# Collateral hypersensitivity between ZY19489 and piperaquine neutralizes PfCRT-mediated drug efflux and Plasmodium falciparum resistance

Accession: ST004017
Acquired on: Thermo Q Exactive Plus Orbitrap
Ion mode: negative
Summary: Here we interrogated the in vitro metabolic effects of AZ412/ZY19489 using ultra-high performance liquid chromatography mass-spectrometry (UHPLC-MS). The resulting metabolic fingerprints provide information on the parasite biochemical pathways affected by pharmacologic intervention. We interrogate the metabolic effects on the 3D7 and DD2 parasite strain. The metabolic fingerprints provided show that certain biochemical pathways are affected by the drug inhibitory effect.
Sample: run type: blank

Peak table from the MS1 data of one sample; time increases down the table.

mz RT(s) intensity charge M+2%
370.297 1130 6.9e4 - -
404.281 1130 1.2e5 1 -
267.208 1131 4.7e5 1 -
283.203 1131 6.1e4 - -
428.350 1131 2.2e5 1 -
327.266 1131 1.9e5 - -
299.198 1131 1.8e5 - -
312.229 1131 1.0e5 - -
302.161 1131 9.5e4 - -
284.151 1132 5.1e5 1 -
294.208 1132 3.1e5 1 -
330.193 1132 3.0e5 1 -
295.156 1132 1.5e5 - -
334.167 1132 1.4e5 - -
269.187 1132 1.4e5 - -
296.223 1132 7.5e4 - -
308.151 1132 7.1e4 - -
313.166 1132 6.0e4 - -
362.219 1132 5.7e4 - -
355.297 1132 9.0e4 - -
588.957 1132 6.6e4 - -
790.167 1132 6.4e4 - -
317.159 1132 5.6e4 - -
335.198 1133 2.6e5 1 -
264.161 1133 2.5e5 1 -
278.140 1133 2.1e5 1 -
390.285 1133 1.7e5 - -
269.140 1133 1.3e5 - -
305.187 1133 1.1e5 - -
352.286 1133 1.1e5 - -
310.239 1133 7.3e4 - -
364.178 1133 5.8e4 - -
325.214 1134 4.0e5 1 -
457.402 1134 3.4e5 1 -
336.182 1134 2.3e5 - -
411.240 1134 2.2e5 1 -
394.976 1134 1.3e5 - -
522.355 1134 1.3e5 - -
337.178 1134 1.0e5 - -
291.208 1134 9.4e4 - -
381.313 1134 7.2e4 - -
434.219 1134 6.3e4 - -
594.413 1134 6.0e4 - -
291.172 1134 2.0e5 - -
338.271 1134 1.8e5 1 -
354.302 1134 1.2e5 - -
448.327 1134 9.2e4 - -
358.205 1134 7.9e4 - -
343.186 1134 5.9e4 - -
292.177 1135 3.0e5 1 -
325.178 1135 1.6e5 - -
473.324 1135 1.5e5 - -
360.182 1135 1.5e5 - -
282.148 1135 1.3e5 - -
434.311 1135 1.0e5 - -
294.219 1135 7.5e4 - -
531.439 1135 6.1e4 - -
333.196 1135 6.0e4 - -
382.308 1135 5.9e4 - -
293.176 1135 5.6e4 - -
351.201 1135 5.6e4 - -
329.282 1135 1.3e5 - -
316.169 1135 7.4e4 - -
279.161 1135 7.0e4 - -
365.281 1135 6.0e4 - -
252.161 1136 5.1e5 1 -
344.172 1136 8.0e4 - -
470.324 1136 7.8e4 - -
487.340 1137 2.8e5 1 -
481.329 1137 2.7e5 1 -
322.164 1137 2.4e5 - -
536.371 1137 2.1e5 1 -
521.360 1137 1.8e5 - -
539.371 1137 1.7e5 - -
484.340 1137 1.6e5 - -
553.387 1137 1.2e5 - -
543.366 1137 1.2e5 - -
372.203 1137 1.2e5 - -
467.313 1137 1.2e5 - -
329.170 1137 9.6e4 - -
374.178 1137 9.6e4 - -
538.387 1137 9.5e4 - -
360.201 1137 9.3e4 - -
268.228 1137 8.9e4 - -
309.171 1137 7.7e4 - -
374.198 1137 6.9e4 - -
438.107 1137 6.8e4 - -
525.391 1137 6.7e4 - -
344.193 1137 6.4e4 - -
523.376 1137 2.0e5 1 -
357.276 1137 1.6e5 - -
366.193 1137 1.6e5 - -
373.181 1137 5.6e4 - -
537.355 1138 2.5e5 1 -
341.986 1138 2.0e5 - -
371.292 1138 1.0e5 - -
254.213 1138 9.0e4 - -
609.413 1138 6.9e4 - -
550.386 1138 6.3e4 - -
541.386 1138 5.9e4 - -
396.218 1138 5.6e4 - -
341.209 1138 4.5e5 1 -
580.470 1138 4.3e5 1 -
350.234 1138 2.8e5 - -
430.204 1138 1.6e5 - -
593.382 1138 1.5e5 - -
607.397 1138 1.3e5 - -
359.170 1138 1.2e5 - -
519.344 1138 1.2e5 - -
360.293 1138 1.2e5 - -
498.355 1138 1.2e5 - -
416.228 1138 1.1e5 - -
554.381 1138 1.1e5 - -
592.397 1138 1.1e5 - -
451.318 1138 1.0e5 - -
404.300 1138 8.6e4 - -
386.218 1138 8.6e4 - -
557.381 1138 8.3e4 - -
551.371 1138 8.3e4 - -
313.250 1138 7.8e4 - -
593.418 1138 7.0e4 - -
474.211 1138 7.0e4 - -
473.214 1138 7.0e4 - -
494.313 1138 6.8e4 - -
358.173 1138 6.8e4 - -
400.219 1138 6.0e4 - -
606.413 1138 5.8e4 - -
435.287 1138 5.6e4 - -
581.382 1138 5.6e4 - -
388.271 1139 1.2e5 - -
382.261 1139 6.9e4 - -
401.215 1139 5.0e5 1 35
310.167 1139 3.2e5 1 -
280.156 1139 3.1e5 1 -
392.209 1139 2.6e5 1 -
636.497 1139 1.7e5 1 -
420.276 1139 1.7e5 - -
331.180 1139 1.5e5 - -
293.164 1139 1.4e5 - -
423.287 1139 1.1e5 - -
271.156 1139 7.7e4 - -
575.371 1139 7.5e4 - -
332.224 1139 7.1e4 - -
577.387 1139 7.1e4 - -
438.287 1139 6.9e4 - -
440.302 1139 6.3e4 - -
430.224 1139 6.2e4 - -
482.361 1139 6.2e4 - -
302.234 1139 5.9e4 - -
314.154 1139 5.7e4 - -
566.455 1140 1.8e5 - -
344.208 1140 1.7e5 - -
277.193 1140 1.4e5 - -
292.156 1140 1.4e5 - -
372.276 1140 1.2e5 - -
540.402 1140 1.1e5 - -
429.207 1140 9.9e4 - -
422.292 1140 8.5e4 - -
356.281 1140 8.4e4 - -
596.429 1140 8.2e4 - -
384.313 1140 7.9e4 - -
624.570 1140 7.3e4 - -
279.172 1140 7.1e4 - -
297.183 1140 7.0e4 - -
357.204 1140 6.2e4 - -
318.905 1141 3.6e5 - -
412.271 1141 2.2e5 1 -
335.211 1141 2.1e5 - -
441.334 1141 1.6e5 - -
376.177 1141 1.5e5 - -
383.292 1141 1.4e5 - -
427.355 1141 1.2e5 - -
342.265 1141 9.4e4 - -
406.243 1141 8.4e4 - -
300.238 1141 7.2e4 - -
337.209 1141 6.5e4 - -
290.140 1141 6.0e4 - -
370.224 1141 4.2e5 1 -
395.292 1141 3.9e5 1 -
316.908 1141 2.7e5 - -
320.902 1141 1.8e5 - -
271.203 1141 1.4e5 - -
535.449 1141 9.7e4 - -
452.303 1141 8.2e4 - -
533.433 1141 8.1e4 - -
358.143 1142 5.8e4 - -
299.234 1142 4.3e5 - -
393.349 1142 3.9e5 1 -
303.193 1142 3.5e5 1 -
401.339 1142 3.0e5 1 -
429.298 1142 2.0e5 1 -
470.397 1142 8.7e4 - -
309.255 1142 8.2e4 - -
309.190 1142 7.4e4 - -
526.387 1142 6.7e4 - -
424.308 1143 3.5e5 1 -
579.402 1143 1.6e5 1 -
483.381 1143 9.4e4 - -
424.355 1143 8.9e4 - -
328.177 1143 2.6e5 - -
382.308 1143 2.4e5 1 -
353.318 1143 2.3e5 1 -
581.418 1143 1.4e5 - -
443.386 1143 8.2e4 - -
426.343 1143 7.4e4 - -
318.185 1144 5.2e5 1 31
509.360 1144 3.4e5 1 -
388.246 1144 2.4e5 - -
461.183 1144 2.1e5 1 -
442.318 1144 1.0e5 - -
299.150 1144 9.4e4 - -
345.204 1144 7.7e4 - -
292.204 1144 6.1e4 - -
565.423 1145 2.6e5 1 -
524.371 1145 1.7e5 - -
347.181 1145 1.4e5 - -
386.328 1145 1.1e5 - -
493.365 1145 9.6e4 - -
387.324 1145 9.1e4 - -
567.475 1145 6.2e4 - -
565.387 1145 6.2e4 - -
265.192 1145 6.1e4 - -
369.981 1145 1.5e5 - -
277.145 1145 1.1e5 - -
352.269 1145 5.8e4 - -
638.954 1146 2.0e5 - -
330.208 1146 1.5e5 - -
315.182 1146 1.3e5 - -
319.216 1146 7.0e4 - -
336.195 1146 7.0e4 - -
347.211 1146 6.4e4 - -
284.215 1146 6.4e4 - -
372.259 1146 6.3e4 - -
327.230 1147 4.4e5 - -
388.233 1147 3.8e5 1 -
281.188 1147 2.8e5 1 -
387.236 1147 2.1e5 - -
409.344 1147 1.9e5 1 -
376.235 1147 1.7e5 - -
283.156 1147 1.7e5 - -
262.145 1147 1.7e5 - -
340.286 1147 1.6e5 - -
497.397 1147 1.4e5 - -
310.276 1147 1.4e5 - -
269.140 1147 1.3e5 - -
840.164 1147 1.2e5 - -
384.195 1147 9.9e4 - -
470.369 1147 9.3e4 - -
335.170 1147 8.2e4 - -
370.308 1147 7.2e4 - -
388.197 1147 6.8e4 - -
468.381 1147 6.3e4 - -
352.190 1147 5.7e4 - -
309.183 1148 2.1e5 - -
352.286 1148 1.0e5 - -
349.287 1148 8.0e4 - -
289.145 1148 6.8e4 - -
329.176 1148 6.7e4 - -
302.161 1148 6.0e4 - -
255.208 1148 3.2e5 1 -
329.209 1148 1.2e5 - -
304.213 1148 7.1e4 - -
250.145 1149 2.9e5 - -
251.213 1149 2.5e5 - -
368.208 1149 1.3e5 - -
291.185 1149 1.2e5 - -
328.233 1149 9.0e4 - -
495.381 1149 7.7e4 - -
307.175 1149 7.1e4 - -
298.222 1149 6.6e4 - -
457.366 1149 5.6e4 - -
445.188 1149 4.4e5 1 -
525.391 1149 2.7e5 1 -
511.376 1149 2.3e5 1 -
304.192 1149 1.6e5 - -
422.365 1149 1.2e5 - -
304.169 1149 1.2e5 - -
543.402 1149 5.8e4 - -
335.211 1150 3.4e5 - -
308.260 1150 2.2e5 - -
376.193 1150 1.3e5 - -
540.402 1150 1.1e5 - -
337.208 1150 1.1e5 - -
322.276 1150 1.1e5 - -
362.230 1150 1.0e5 - -
278.153 1150 9.9e4 - -
482.386 1150 9.6e4 - -
420.200 1150 9.2e4 - -
375.197 1150 9.1e4 - -
419.204 1150 7.3e4 - -
252.124 1150 6.7e4 - -
306.045 1150 6.7e4 - -
324.181 1150 3.1e5 - -
541.386 1150 1.4e5 - -
527.407 1150 1.2e5 - -
498.392 1150 1.1e5 - -
369.248 1150 1.1e5 - -
552.402 1150 9.3e4 - -
444.295 1150 6.3e4 - -
537.391 1150 6.3e4 - -
346.208 1150 6.1e4 - -
267.135 1150 5.7e4 - -
440.123 1150 5.7e4 - -
339.266 1150 5.7e4 - -
521.360 1150 5.6e4 - -
347.205 1151 5.3e5 1 28
291.172 1151 4.1e5 - -
308.187 1151 3.7e5 - -
397.308 1151 3.6e5 1 -
250.218 1151 2.3e5 - -
469.329 1151 1.8e5 - -
524.407 1151 1.7e5 - -
345.240 1151 1.6e5 - -
393.240 1151 1.5e5 - -
367.224 1151 1.5e5 - -
539.371 1151 1.2e5 - -
357.313 1151 1.1e5 - -
542.418 1151 1.1e5 - -
575.369 1151 9.1e4 - -
332.151 1151 7.8e4 - -
345.196 1151 7.8e4 - -
483.344 1151 7.3e4 - -
497.360 1151 7.0e4 - -
490.264 1151 6.5e4 - -
610.445 1151 6.0e4 - -
551.407 1151 5.9e4 - -
499.412 1151 5.6e4 - -
471.261 1152 3.6e5 1 -
372.220 1152 3.4e5 - -
415.355 1152 2.4e5 - -
335.198 1152 1.6e5 - -
317.200 1152 1.6e5 - -
306.172 1152 1.5e5 - -
370.235 1152 1.5e5 - -
267.172 1152 1.4e5 - -
592.434 1152 1.2e5 - -
593.418 1152 1.1e5 - -
591.402 1152 1.1e5 - -
537.355 1152 9.5e4 - -
381.313 1152 8.4e4 - -
566.418 1152 8.1e4 - -
609.413 1152 8.1e4 - -
467.161 1152 7.7e4 - -
444.219 1152 7.3e4 - -
567.403 1152 6.9e4 - -
499.376 1152 6.8e4 - -
595.434 1152 6.8e4 - -
470.441 1152 6.5e4 - -
297.171 1152 6.4e4 - -
608.429 1152 6.3e4 - -
400.290 1152 6.2e4 - -
457.329 1152 5.9e4 - -
415.231 1152 2.7e5 - -
621.413 1152 1.9e5 - -
346.179 1152 1.0e5 - -
607.397 1152 6.2e4 - -
252.172 1152 6.0e4 - -
319.197 1152 5.9e4 - -
329.245 1153 4.8e5 1 -
315.201 1153 1.7e5 - -
444.973 1153 3.3e5 - -
251.129 1153 6.5e4 - -
403.231 1153 5.7e4 - -
434.311 1154 1.8e5 - -
254.213 1154 1.7e5 - -
316.169 1154 1.5e5 - -
397.235 1154 1.0e5 - -
283.239 1154 9.7e4 - -
433.314 1154 8.8e4 - -
935.227 1154 6.9e4 - -
371.219 1154 6.9e4 - -
343.188 1154 6.3e4 - -
290.153 1154 5.7e4 - -
319.216 1154 3.8e5 1 31
252.197 1154 2.9e5 - -
293.176 1154 2.3e5 - -
356.281 1154 1.0e5 - -
346.235 1154 9.2e4 - -
364.250 1154 8.8e4 - -
319.203 1154 8.2e4 - -
321.255 1154 7.8e4 - -
398.219 1154 7.3e4 - -
299.187 1154 6.6e4 - -
396.204 1154 5.9e4 - -
402.206 1154 5.8e4 - -
293.196 1154 5.7e4 - -
313.166 1155 1.8e5 - -
327.266 1155 1.1e5 - -
461.182 1155 7.1e4 - -
361.227 1155 6.9e4 - -
346.260 1156 4.5e5 1 -
418.316 1156 2.1e5 - -
423.360 1156 2.1e5 1 -
411.240 1156 1.8e5 - -
394.294 1156 1.6e5 - -
366.248 1156 9.0e4 - -
311.187 1156 5.7e4 - -
390.248 1156 5.6e4 - -
395.328 1156 2.4e5 1 -
373.312 1156 1.8e5 - -
